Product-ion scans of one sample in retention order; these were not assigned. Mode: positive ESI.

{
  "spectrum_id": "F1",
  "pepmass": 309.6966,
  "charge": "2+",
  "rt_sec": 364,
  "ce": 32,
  "Mz": [84.0808, 110.0713, 130.0864, 256.1857, 264.1831, 278.1806, 278.6829, 287.1867, 309.6965, 334.2376],
  "intensity": [47, 10, 11, 28, 26, 52, 16, 18, 100, 24]
}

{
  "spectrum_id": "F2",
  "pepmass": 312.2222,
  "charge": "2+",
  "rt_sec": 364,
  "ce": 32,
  "Mz": [58.0655, 84.0806, 112.1122, 129.1392, 203.2231, 272.2191, 281.0523, 281.2205, 299.0619, 312.2214],
  "intensity": [27, 48, 74, 65, 42, 31, 21, 43, 100, 18]
}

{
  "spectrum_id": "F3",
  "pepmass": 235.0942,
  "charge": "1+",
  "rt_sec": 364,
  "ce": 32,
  "Mz": [84.9598, 102.0560, 190.9703, 207.0560, 217.0836, 220.9827, 235.0967],
  "intensity": [15, 13, 9, 9, 23, 22, 100]
}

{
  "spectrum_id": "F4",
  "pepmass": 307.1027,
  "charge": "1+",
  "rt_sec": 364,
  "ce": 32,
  "Mz": [59.9918, 112.1130, 149.0676, 158.0184, 160.0350, 196.9901, 216.0480, 261.1408, 302.7940, 307.1028],
  "intensity": [2, 2, 4, 7, 8, 4, 37, 3, 4, 100]
}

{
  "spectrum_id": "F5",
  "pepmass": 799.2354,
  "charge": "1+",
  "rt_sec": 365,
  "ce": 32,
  "Mz": [84.0810, 110.0713, 248.9122, 290.7362, 799.2334],
  "intensity": [8, 17, 5, 5, 100]
}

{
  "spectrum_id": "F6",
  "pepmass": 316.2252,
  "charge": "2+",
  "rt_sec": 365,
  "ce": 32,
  "Mz": [72.0815, 81.0697, 84.0806, 99.0800, 112.1115, 188.0712, 293.6549, 302.0609, 307.7096, 316.2217],
  "intensity": [14, 14, 25, 18, 37, 32, 20, 20, 23, 100]
}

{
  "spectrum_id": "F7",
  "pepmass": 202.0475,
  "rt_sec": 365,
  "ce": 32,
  "Mz": [84.9597, 86.0963, 87.0993, 114.9748, 157.1051, 159.0143, 160.0149, 174.0512, 188.0206, 202.0464],
  "intensity": [74, 79, 75, 43, 74, 38, 94, 100, 48, 68]
}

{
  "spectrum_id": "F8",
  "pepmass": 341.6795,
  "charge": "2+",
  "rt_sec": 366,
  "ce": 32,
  "Mz": [86.0965, 88.0394, 110.0715, 141.1024, 156.0770, 183.1133, 201.1236, 269.1606, 454.2425, 455.2269],
  "intensity": [41, 10, 35, 10, 82, 10, 100, 11, 15, 9]
}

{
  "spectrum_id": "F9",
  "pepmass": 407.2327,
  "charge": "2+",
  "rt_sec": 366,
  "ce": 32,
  "Mz": [70.0652, 86.0962, 87.0550, 132.0767, 203.1024, 243.1079, 389.7154, 390.2060, 472.2840, 571.3508],
  "intensity": [100, 29, 34, 55, 92, 26, 26, 33, 25, 46]
}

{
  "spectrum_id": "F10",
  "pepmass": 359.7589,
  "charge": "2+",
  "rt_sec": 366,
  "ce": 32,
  "Mz": [72.0811, 86.0966, 110.0715, 118.0865, 120.0810, 156.0771, 197.1291, 207.1135, 215.1394, 359.7591],
  "intensity": [30, 40, 37, 56, 62, 42, 43, 100, 44, 42]
}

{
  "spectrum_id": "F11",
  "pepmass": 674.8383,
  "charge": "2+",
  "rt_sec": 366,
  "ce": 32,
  "Mz": [101.0708, 110.0714, 129.1026, 130.0497, 136.0752, 185.1648, 235.1431, 652.3487, 778.3732, 778.6458],
  "intensity": [24, 91, 54, 27, 100, 33, 51, 43, 50, 30]
}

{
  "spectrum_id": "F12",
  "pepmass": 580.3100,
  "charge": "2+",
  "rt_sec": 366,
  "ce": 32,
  "Mz": [84.0445, 86.0965, 101.0712, 102.0551, 129.1024, 185.1649, 213.1595, 231.0970, 691.0146, 691.3470],
  "intensity": [47, 100, 28, 26, 26, 91, 28, 22, 27, 21]
}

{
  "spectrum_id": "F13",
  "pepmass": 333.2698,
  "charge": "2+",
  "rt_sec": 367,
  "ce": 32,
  "Mz": [58.0655, 84.0809, 112.1121, 188.0705, 273.7177, 296.2296, 319.0959, 324.7555, 333.2721, 537.3995],
  "intensity": [12, 21, 34, 33, 15, 11, 18, 20, 100, 13]
}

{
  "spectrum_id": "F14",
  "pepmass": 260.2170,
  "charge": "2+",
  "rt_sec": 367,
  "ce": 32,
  "Mz": [84.0809, 85.0286, 112.1123, 183.9127, 186.0496, 227.9373, 251.7039, 252.2040, 260.2184, 391.2915],
  "intensity": [29, 45, 39, 26, 43, 23, 100, 23, 41, 24]
}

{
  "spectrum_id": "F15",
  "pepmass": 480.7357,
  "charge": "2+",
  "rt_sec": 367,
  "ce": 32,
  "Mz": [72.0809, 127.0869, 142.0864, 169.0976, 187.1079, 215.1029, 239.1505, 532.2729, 647.3007, 746.3701],
  "intensity": [37, 9, 10, 6, 100, 38, 7, 31, 23, 25]
}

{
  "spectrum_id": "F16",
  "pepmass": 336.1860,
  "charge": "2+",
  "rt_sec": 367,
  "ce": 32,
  "Mz": [123.0447, 147.0448, 165.0552, 281.1742, 290.1803, 304.1799, 313.1828, 313.6842, 327.1808, 336.1903],
  "intensity": [20, 14, 17, 21, 23, 22, 59, 23, 15, 100]
}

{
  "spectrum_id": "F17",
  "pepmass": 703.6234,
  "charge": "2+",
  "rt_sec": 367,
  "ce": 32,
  "Mz": [101.0714, 110.0714, 126.0550, 129.1024, 138.0551, 144.0660, 186.0764, 201.1237, 204.0867, 802.4129],
  "intensity": [49, 100, 86, 40, 51, 57, 72, 72, 49, 60]
}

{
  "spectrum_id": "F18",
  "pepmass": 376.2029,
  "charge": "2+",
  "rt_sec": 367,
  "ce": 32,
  "Mz": [55.2347, 71.5298, 84.0807, 101.0710, 120.0816, 207.1127, 215.8416, 302.7806, 517.2902, 538.0309],
  "intensity": [15, 14, 25, 15, 46, 100, 18, 19, 23, 15]
}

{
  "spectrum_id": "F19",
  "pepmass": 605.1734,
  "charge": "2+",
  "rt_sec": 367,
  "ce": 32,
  "Mz": [84.0809, 86.0965, 110.0715, 129.1025, 187.1442, 605.1730, 697.0035, 697.3367, 697.6713, 1187.3662],
  "intensity": [22, 69, 27, 34, 24, 100, 28, 32, 18, 20]
}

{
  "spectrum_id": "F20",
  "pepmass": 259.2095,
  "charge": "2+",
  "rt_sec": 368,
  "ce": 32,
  "Mz": [58.0661, 84.0816, 112.1125, 164.9014, 185.0583, 201.6594, 218.8699, 250.6965, 251.2011, 259.2115],
  "intensity": [24, 29, 44, 25, 34, 56, 36, 100, 28, 67]
}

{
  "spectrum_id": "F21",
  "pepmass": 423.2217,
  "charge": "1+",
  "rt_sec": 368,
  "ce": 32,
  "Mz": [57.9777, 72.0814, 87.0543, 110.0715, 138.1314, 159.0471, 177.0588, 261.0617, 370.9502, 406.2918],
  "intensity": [12, 18, 13, 22, 14, 100, 37, 38, 15, 21]
}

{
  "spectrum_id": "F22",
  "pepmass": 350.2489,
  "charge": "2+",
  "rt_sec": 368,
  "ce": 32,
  "Mz": [70.0652, 84.0808, 98.0964, 112.1122, 176.0919, 221.1498, 281.2228, 302.7745, 336.9341, 341.2241],
  "intensity": [100, 67, 64, 56, 55, 45, 78, 56, 58, 59]
}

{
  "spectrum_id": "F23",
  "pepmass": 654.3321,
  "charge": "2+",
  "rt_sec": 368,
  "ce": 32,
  "Mz": [101.0712, 110.0715, 129.1023, 185.1650, 186.1248, 213.1627, 231.0987, 654.3332, 717.9387, 865.9467],
  "intensity": [26, 88, 100, 58, 21, 20, 14, 31, 15, 15]
}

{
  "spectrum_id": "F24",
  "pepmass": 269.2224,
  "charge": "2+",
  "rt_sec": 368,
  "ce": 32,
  "Mz": [58.0654, 84.0808, 112.1123, 201.6600, 251.7040, 252.2061, 260.2173, 260.7106, 261.2126, 269.2225],
  "intensity": [32, 32, 52, 27, 69, 18, 40, 63, 17, 100]
}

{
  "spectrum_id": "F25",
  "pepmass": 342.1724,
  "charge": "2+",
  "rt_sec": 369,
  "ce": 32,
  "Mz": [72.0808, 86.0971, 110.0720, 118.0865, 129.1400, 156.0773, 198.2690, 201.1238, 302.7768, 454.2458],
  "intensity": [28, 56, 46, 32, 20, 66, 20, 100, 35, 25]
}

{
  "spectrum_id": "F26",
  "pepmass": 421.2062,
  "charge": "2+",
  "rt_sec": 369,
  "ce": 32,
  "Mz": [86.0965, 110.0713, 183.1141, 201.1236, 202.1259, 225.0983, 229.1190, 413.1753, 500.2068, 613.2922],
  "intensity": [38, 26, 7, 100, 7, 17, 21, 8, 14, 20]
}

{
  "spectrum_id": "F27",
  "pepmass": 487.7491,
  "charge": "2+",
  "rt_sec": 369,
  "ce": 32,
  "Mz": [86.0965, 106.0499, 201.1234, 219.1336, 254.1234, 364.6862, 643.2800, 644.2823, 756.3629, 757.3618],
  "intensity": [100, 14, 8, 10, 8, 8, 46, 9, 31, 8]
}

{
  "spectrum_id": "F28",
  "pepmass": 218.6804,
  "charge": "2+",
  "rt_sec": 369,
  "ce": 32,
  "Mz": [130.1125, 173.0486, 187.0010, 190.9978, 191.0592, 201.0431, 205.0122, 206.9800, 210.1674, 210.6682],
  "intensity": [14, 15, 29, 14, 11, 12, 100, 14, 61, 15]
}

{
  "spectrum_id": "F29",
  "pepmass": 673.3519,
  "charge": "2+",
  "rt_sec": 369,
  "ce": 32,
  "Mz": [129.1025, 130.0496, 131.0814, 186.1232, 234.1093, 242.1129, 490.2598, 651.3580, 651.8588, 673.3510],
  "intensity": [48, 7, 14, 9, 9, 12, 7, 100, 55, 59]
}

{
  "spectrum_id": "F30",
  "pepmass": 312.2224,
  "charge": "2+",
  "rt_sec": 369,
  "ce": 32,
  "Mz": [58.0653, 84.0809, 112.1122, 129.1386, 203.2228, 272.2162, 281.0532, 281.2237, 281.7212, 299.0627],
  "intensity": [16, 38, 47, 58, 25, 28, 20, 31, 14, 100]
}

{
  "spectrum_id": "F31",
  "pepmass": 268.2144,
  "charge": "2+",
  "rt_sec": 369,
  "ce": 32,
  "Mz": [58.0653, 84.0813, 112.1121, 129.1397, 209.6573, 245.1556, 250.6964, 259.7038, 260.2093, 268.2128],
  "intensity": [45, 62, 100, 31, 27, 31, 39, 77, 27, 85]
}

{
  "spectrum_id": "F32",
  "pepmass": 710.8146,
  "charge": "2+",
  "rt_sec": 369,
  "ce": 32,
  "Mz": [101.0710, 110.0712, 129.1017, 130.0503, 147.0766, 185.1648, 231.0984, 670.8368, 671.3380, 705.8288],
  "intensity": [22, 100, 58, 40, 46, 28, 19, 89, 52, 19]
}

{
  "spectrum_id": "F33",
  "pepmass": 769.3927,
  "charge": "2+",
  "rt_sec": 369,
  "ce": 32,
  "Mz": [110.0714, 129.1027, 185.0914, 204.1359, 235.1187, 623.3615, 657.3218, 739.6633, 739.9975, 769.3854],
  "intensity": [10, 13, 5, 5, 7, 8, 10, 5, 5, 100]
}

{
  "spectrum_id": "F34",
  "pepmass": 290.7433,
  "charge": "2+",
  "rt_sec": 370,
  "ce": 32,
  "Mz": [58.0656, 84.0813, 85.0282, 112.1118, 218.8693, 244.6969, 253.7015, 282.2304, 290.7439, 452.3441],
  "intensity": [19, 36, 50, 44, 41, 25, 32, 53, 100, 28]
}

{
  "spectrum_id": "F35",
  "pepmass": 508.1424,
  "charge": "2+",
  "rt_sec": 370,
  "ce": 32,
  "Mz": [72.0810, 84.0448, 84.0807, 86.0964, 110.0716, 129.1034, 140.0706, 508.1413, 993.2977, 994.2930],
  "intensity": [8, 7, 12, 5, 10, 10, 4, 100, 20, 9]
}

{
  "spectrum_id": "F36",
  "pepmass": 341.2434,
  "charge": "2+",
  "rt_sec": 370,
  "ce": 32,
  "Mz": [84.0810, 98.0968, 158.0811, 176.0917, 213.1621, 222.1668, 272.2171, 323.2324, 332.2378, 488.3858],
  "intensity": [29, 49, 32, 71, 37, 46, 100, 41, 52, 42]
}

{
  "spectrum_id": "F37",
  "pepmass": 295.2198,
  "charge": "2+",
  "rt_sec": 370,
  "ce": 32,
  "Mz": [58.0654, 84.0809, 85.0886, 112.1122, 129.1391, 255.7070, 264.2199, 264.7137, 273.2246, 295.2201],
  "intensity": [20, 23, 29, 58, 22, 20, 24, 27, 35, 100]
}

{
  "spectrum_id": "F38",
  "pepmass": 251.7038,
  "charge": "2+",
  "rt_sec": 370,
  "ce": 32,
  "Mz": [58.0655, 84.0809, 112.1123, 122.0966, 138.6257, 214.1697, 223.1750, 251.7039, 391.2955, 392.2985],
  "intensity": [6, 23, 35, 5, 6, 15, 8, 100, 27, 6]
}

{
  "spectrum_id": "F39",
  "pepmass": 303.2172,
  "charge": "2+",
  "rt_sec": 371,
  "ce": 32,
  "Mz": [60.0811, 81.0700, 82.0736, 84.0804, 85.0283, 99.0805, 100.0839, 112.1124, 244.1257, 294.7035],
  "intensity": [15, 41, 29, 6, 15, 100, 64, 11, 21, 8]
}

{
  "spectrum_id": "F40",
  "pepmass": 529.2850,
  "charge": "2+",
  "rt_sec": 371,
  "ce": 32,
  "Mz": [84.0447, 84.0812, 86.0966, 102.0550, 110.0719, 129.1034, 130.0509, 147.0763, 261.0623, 501.2462],
  "intensity": [46, 48, 100, 24, 59, 50, 35, 25, 30, 24]
}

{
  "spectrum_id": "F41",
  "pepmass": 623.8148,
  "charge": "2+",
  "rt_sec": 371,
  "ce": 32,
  "Mz": [86.0966, 110.0720, 129.1025, 130.1061, 209.0895, 226.1178, 557.3130, 557.8143, 614.8271, 615.3198],
  "intensity": [36, 18, 100, 13, 13, 16, 35, 14, 49, 14]
}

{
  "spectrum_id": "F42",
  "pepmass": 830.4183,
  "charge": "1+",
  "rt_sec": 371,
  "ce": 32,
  "Mz": [70.0655, 84.0444, 84.0809, 86.0962, 110.0711, 129.1024, 180.1412, 604.6333, 828.3073],
  "intensity": [69, 59, 71, 42, 88, 100, 26, 33, 32]
}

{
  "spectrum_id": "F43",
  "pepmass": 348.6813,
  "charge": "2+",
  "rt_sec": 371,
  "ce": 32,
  "Mz": [84.0807, 85.0285, 110.0723, 120.0813, 136.0622, 149.9400, 261.0624, 302.8012],
  "intensity": [56, 100, 34, 74, 61, 31, 69, 35]
}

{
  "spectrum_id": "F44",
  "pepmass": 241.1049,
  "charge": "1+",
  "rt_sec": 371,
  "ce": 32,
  "Mz": [84.0813, 126.1090, 183.9129, 201.9245, 210.9882, 211.0290, 227.0202, 227.9395, 229.0007, 241.1033],
  "intensity": [13, 11, 100, 38, 12, 22, 72, 32, 72, 33]
}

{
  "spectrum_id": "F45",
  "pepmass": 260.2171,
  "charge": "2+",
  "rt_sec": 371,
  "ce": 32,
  "Mz": [58.0655, 84.0808, 112.1123, 214.1692, 223.1752, 251.7039, 252.2057, 260.2177, 391.2948, 462.3636],
  "intensity": [17, 18, 26, 14, 9, 100, 23, 60, 26, 6]
}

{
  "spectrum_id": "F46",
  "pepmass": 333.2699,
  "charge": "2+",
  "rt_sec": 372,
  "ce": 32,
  "Mz": [58.0654, 84.0808, 112.1121, 272.7179, 273.7158, 296.2274, 324.7556, 325.2597, 333.2705, 537.3984],
  "intensity": [15, 17, 28, 18, 16, 14, 21, 9, 100, 12]
}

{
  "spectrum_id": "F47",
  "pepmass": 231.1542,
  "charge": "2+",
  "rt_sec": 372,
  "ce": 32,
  "Mz": [55.0548, 84.0809, 144.1101, 166.1042, 173.1127, 183.9133, 200.1541, 217.0359, 222.1487, 222.6514],
  "intensity": [22, 43, 33, 32, 22, 22, 70, 38, 100, 25]
}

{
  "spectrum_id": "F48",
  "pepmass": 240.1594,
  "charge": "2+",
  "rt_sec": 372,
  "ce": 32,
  "Mz": [84.0811, 181.9172, 200.1539, 222.1494, 222.6517, 226.0426, 227.0230, 229.0031, 231.1544, 242.0406],
  "intensity": [24, 40, 59, 100, 28, 60, 24, 32, 34, 23]
}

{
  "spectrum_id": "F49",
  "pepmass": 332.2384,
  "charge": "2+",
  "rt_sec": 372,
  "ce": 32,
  "Mz": [84.0807, 98.0839, 98.0969, 176.0924, 213.1614, 222.1667, 272.2176, 272.7198, 323.2335, 332.2428],
  "intensity": [33, 34, 28, 29, 25, 35, 100, 33, 34, 33]
}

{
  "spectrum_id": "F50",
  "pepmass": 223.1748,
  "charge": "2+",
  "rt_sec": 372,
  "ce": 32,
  "Mz": [157.1181, 207.0326, 209.0116, 214.1705, 225.0431, 225.0838, 226.0439, 227.0221],
  "intensity": [1, 9, 3, 3, 100, 2, 5, 10]
}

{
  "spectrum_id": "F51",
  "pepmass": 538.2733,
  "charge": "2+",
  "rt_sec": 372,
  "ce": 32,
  "Mz": [84.0440, 84.0807, 86.0964, 112.1121, 129.1386, 219.1343, 519.4253, 520.4256, 744.3292, 857.4091],
  "intensity": [14, 26, 100, 28, 33, 19, 35, 17, 46, 35]
}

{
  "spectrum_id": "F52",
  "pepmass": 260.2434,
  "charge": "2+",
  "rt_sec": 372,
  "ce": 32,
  "Mz": [58.0654, 84.0808, 112.1122, 214.1697, 223.1760, 251.7039, 252.2055, 391.2963, 392.2984, 462.3680],
  "intensity": [22, 22, 30, 15, 8, 100, 32, 28, 6, 9]
}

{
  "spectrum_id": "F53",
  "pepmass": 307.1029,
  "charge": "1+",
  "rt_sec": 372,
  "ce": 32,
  "Mz": [81.9567, 116.9935, 149.0687, 158.0184, 160.0345, 216.0486, 261.1387, 302.7643, 307.1027],
  "intensity": [2, 2, 4, 6, 5, 36, 2, 2, 100]
}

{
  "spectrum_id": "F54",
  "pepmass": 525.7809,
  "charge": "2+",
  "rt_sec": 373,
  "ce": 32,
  "Mz": [84.0447, 84.0809, 86.0965, 102.0551, 110.0717, 129.1024, 185.1647, 517.2820, 565.8150, 566.3234],
  "intensity": [40, 61, 100, 23, 44, 58, 30, 24, 34, 37]
}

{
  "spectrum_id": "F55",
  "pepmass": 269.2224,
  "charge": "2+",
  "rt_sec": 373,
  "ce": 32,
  "Mz": [58.0655, 84.0808, 112.1126, 129.1397, 201.6600, 203.2230, 251.7063, 260.2186, 260.7161, 269.2241],
  "intensity": [26, 48, 78, 47, 38, 24, 58, 37, 57, 100]
}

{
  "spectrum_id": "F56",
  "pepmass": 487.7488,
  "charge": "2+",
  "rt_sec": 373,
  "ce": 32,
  "Mz": [72.0807, 74.0599, 84.0809, 86.0968, 120.0810, 129.1027, 186.1245, 201.1243, 407.1897, 605.3382],
  "intensity": [68, 41, 35, 100, 51, 39, 50, 66, 52, 34]
}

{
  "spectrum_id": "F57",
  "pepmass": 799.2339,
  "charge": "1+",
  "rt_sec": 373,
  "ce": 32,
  "Mz": [70.0656, 84.0447, 84.0813, 86.0973, 110.0711, 129.1028, 136.0088, 175.8229, 302.7565, 799.2249],
  "intensity": [7, 6, 8, 5, 13, 14, 5, 6, 6, 100]
}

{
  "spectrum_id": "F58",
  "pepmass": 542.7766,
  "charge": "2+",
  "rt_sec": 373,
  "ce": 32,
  "Mz": [84.0448, 84.0810, 86.0965, 101.0706, 110.0715, 129.1021, 153.1393, 219.2514, 520.2815, 524.4005],
  "intensity": [68, 87, 100, 37, 83, 81, 38, 31, 37, 91]
}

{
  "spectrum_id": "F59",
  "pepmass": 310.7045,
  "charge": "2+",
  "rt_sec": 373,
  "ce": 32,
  "Mz": [84.0809, 110.0711, 256.1867, 257.1935, 265.1909, 279.1890, 279.6906, 288.1947, 310.7047, 336.2535],
  "intensity": [43, 11, 9, 17, 22, 43, 15, 15, 100, 23]
}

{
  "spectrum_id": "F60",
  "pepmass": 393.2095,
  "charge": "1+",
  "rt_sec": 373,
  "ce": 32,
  "Mz": [110.0719, 393.2094],
  "intensity": [1, 100]
}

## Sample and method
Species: Homo sapiens
Acquired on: Thermo Q Exactive HF-X Orbitrap
Run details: clinical group: low semen quality; birth outcome: Not-live birth; material: seminal plasma; seminal quality: LSQ; chromatography: Reversed phase; Acquity UPLC HSS T3 C18 (100 x 2.1mm, 1.8um)
Dataset: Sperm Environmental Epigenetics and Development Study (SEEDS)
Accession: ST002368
